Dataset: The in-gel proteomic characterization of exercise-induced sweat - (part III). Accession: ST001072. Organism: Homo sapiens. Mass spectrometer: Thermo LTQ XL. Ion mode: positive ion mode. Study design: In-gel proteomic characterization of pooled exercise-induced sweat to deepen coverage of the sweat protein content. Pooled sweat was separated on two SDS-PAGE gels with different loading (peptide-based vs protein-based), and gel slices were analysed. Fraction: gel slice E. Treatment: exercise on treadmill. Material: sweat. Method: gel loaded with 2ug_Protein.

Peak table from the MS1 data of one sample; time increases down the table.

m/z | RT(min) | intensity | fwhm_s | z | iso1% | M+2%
381.719 | 26.72 | 1.1e5 | 15 | - | - | -
741.851 | 26.80 | 1.7e5 | 26 | - | - | -
608.317 | 26.80 | 5.5e4 | 109 | - | - | -
557.304 | 26.89 | 2.7e5 | 18 | - | - | -
464.723 | 27.00 | 1.9e5 | 28 | - | - | -
650.345 | 27.00 | 1.4e5 | 42 | - | - | -
495.743 | 27.00 | 1.2e5 | 50 | 2 | 60 | -
1383.859 | 27.10 | 2.9e5 | 21 | - | - | -
511.930 | 27.10 | 2.5e5 | 54 | 3 | 58 | -
1388.865 | 27.10 | 1.6e5 | 33 | - | - | -
1390.515 | 27.10 | 1.6e5 | 33 | - | - | -
604.811 | 27.10 | 1.3e5 | 40 | 2 | 40 | -
886.942 | 27.10 | 1.1e5 | 42 | - | - | -
1389.851 | 27.10 | 1.0e5 | 33 | - | - | -
597.311 | 27.10 | 9.5e4 | 21 | - | - | -
1389.199 | 27.22 | 1.3e5 | 33 | - | - | -
601.818 | 27.47 | 2.8e5 | 24 | - | - | -
725.711 | 27.47 | 2.0e5 | 16 | - | - | -
511.596 | 27.47 | 2.0e5 | 59 | - | - | -
707.324 | 27.47 | 9.5e4 | 16 | - | - | -
552.295 | 27.47 | 6.0e4 | 48 | - | - | -
764.292 | 27.54 | 1.3e5 | 13 | 2 | 66 | -
746.820 | 27.54 | 1.0e5 | 19 | - | - | -
1215.114 | 27.54 | 9.8e4 | 24 | - | - | -
608.281 | 27.54 | 4.8e4 | 31 | - | - | -
506.720 | 27.69 | 2.2e5 | 25 | - | - | -
1947.873 | 27.69 | 2.2e5 | 15 | 1 | 116 | -
870.427 | 27.69 | 2.2e5 | 25 | - | - | -
996.425 | 27.69 | 2.0e5 | 21 | - | - | -
742.370 | 27.69 | 1.8e5 | 19 | - | - | -
498.738 | 27.69 | 1.7e5 | 21 | - | - | -
1001.398 | 27.69 | 1.6e5 | 15 | - | - | -
804.869 | 27.69 | 1.6e5 | 15 | 2 | 104 | -
361.198 | 27.69 | 1.6e5 | 21 | - | - | -
399.206 | 27.69 | 1.2e5 | 32 | - | - | -
371.211 | 27.69 | 1.1e5 | 21 | - | - | -
499.725 | 27.69 | 1.0e5 | 21 | - | - | -
1004.404 | 27.69 | 9.4e4 | 26 | 2 | 114 | -
942.441 | 27.69 | 9.4e4 | 21 | - | - | -
435.225 | 27.69 | 7.7e4 | 25 | - | - | -
429.088 | 27.69 | 5.0e4 | 169 | - | - | -
687.357 | 27.69 | 4.6e4 | 32 | - | - | -
514.275 | 27.69 | 4.4e4 | 32 | - | - | -
890.471 | 27.78 | 2.4e5 | 16 | 1 | 63 | -
1006.936 | 27.78 | 1.9e5 | 16 | - | - | -
804.407 | 27.78 | 1.9e5 | 25 | 2 | 59 | -
516.208 | 27.78 | 1.8e5 | 16 | - | - | -
1155.599 | 27.78 | 1.7e5 | 26 | 1 | 53 | -
387.166 | 27.78 | 1.7e5 | 22 | - | - | -
514.297 | 27.78 | 1.5e5 | 26 | - | - | -
536.607 | 27.78 | 1.4e5 | 26 | - | - | -
671.371 | 27.78 | 1.3e5 | 26 | - | - | -
474.281 | 27.78 | 9.2e4 | 21 | - | - | -
1388.199 | 27.78 | 9.1e4 | 28 | - | - | -
509.729 | 27.78 | 7.2e4 | 32 | - | - | -
869.892 | 27.78 | 5.4e4 | 21 | - | - | -
359.028 | 27.78 | 4.4e4 | 169 | - | - | -
799.429 | 27.87 | 1.7e5 | 26 | 1 | 39 | -
1387.861 | 27.87 | 9.0e4 | 28 | - | - | -
898.497 | 27.87 | 8.0e4 | 22 | - | - | -
654.977 | 27.96 | 2.2e5 | 17 | 3 | 93 | -
981.963 | 27.96 | 1.4e5 | 17 | - | - | -
1345.644 | 27.96 | 8.2e4 | 24 | - | - | -
1465.696 | 28.05 | 2.8e5 | 19 | 1 | 74 | -
860.428 | 28.05 | 2.2e5 | 19 | - | - | -
731.386 | 28.05 | 1.9e5 | 19 | 1 | 46 | -
744.843 | 28.05 | 1.6e5 | 19 | - | - | -
991.412 | 28.05 | 1.6e5 | 19 | - | - | -
920.460 | 28.05 | 1.4e5 | 24 | - | - | -
752.326 | 28.05 | 9.1e4 | 42 | - | - | -
755.333 | 28.05 | 8.9e4 | 24 | - | - | -
616.802 | 28.05 | 8.6e4 | 27 | - | - | -
637.810 | 28.16 | 8.1e4 | 42 | - | - | -
776.392 | 28.16 | 2.6e4 | 43 | - | - | -
1169.089 | 28.27 | 8.7e4 | 42 | - | - | -
801.408 | 28.27 | 7.7e4 | 44 | - | - | -
1346.014 | 28.27 | 3.3e4 | 36 | - | - | -
774.377 | 28.41 | 1.8e5 | 30 | - | - | -
1166.777 | 28.41 | 1.5e5 | 30 | - | - | -
780.910 | 28.41 | 1.4e5 | 42 | - | - | -
819.287 | 28.41 | 6.9e4 | 42 | - | - | -
1167.446 | 28.41 | 6.2e4 | 30 | - | - | -
367.142 | 28.41 | 5.1e4 | 73 | - | - | -
643.320 | 28.41 | 4.5e4 | 54 | - | - | -
1235.633 | 28.41 | 2.3e4 | 51 | - | - | -
1173.121 | 28.53 | 9.9e4 | 30 | 1 | 110 | -
893.950 | 28.53 | 7.9e4 | 68 | 2 | 93 | -
1209.051 | 28.53 | 4.0e4 | 29 | - | - | -
952.484 | 28.53 | 3.4e4 | 58 | - | - | -
793.861 | 28.66 | 2.1e5 | 29 | 2 | 63 | -
914.404 | 28.66 | 6.1e4 | 28 | - | - | -
806.401 | 28.66 | 6.1e4 | 28 | 3 | 135 | -
457.232 | 28.66 | 2.8e4 | 86 | - | - | -
760.881 | 28.77 | 6.5e4 | 20 | - | - | -
1180.106 | 28.77 | 3.7e4 | 43 | - | - | -
928.440 | 28.88 | 1.8e5 | 28 | - | - | -
602.321 | 28.88 | 1.6e5 | 21 | 2 | 54 | -
620.989 | 28.88 | 1.3e5 | 21 | - | - | -
751.827 | 28.88 | 8.8e4 | 21 | 2 | 105 | -
1104.567 | 28.88 | 6.8e4 | 21 | - | - | -
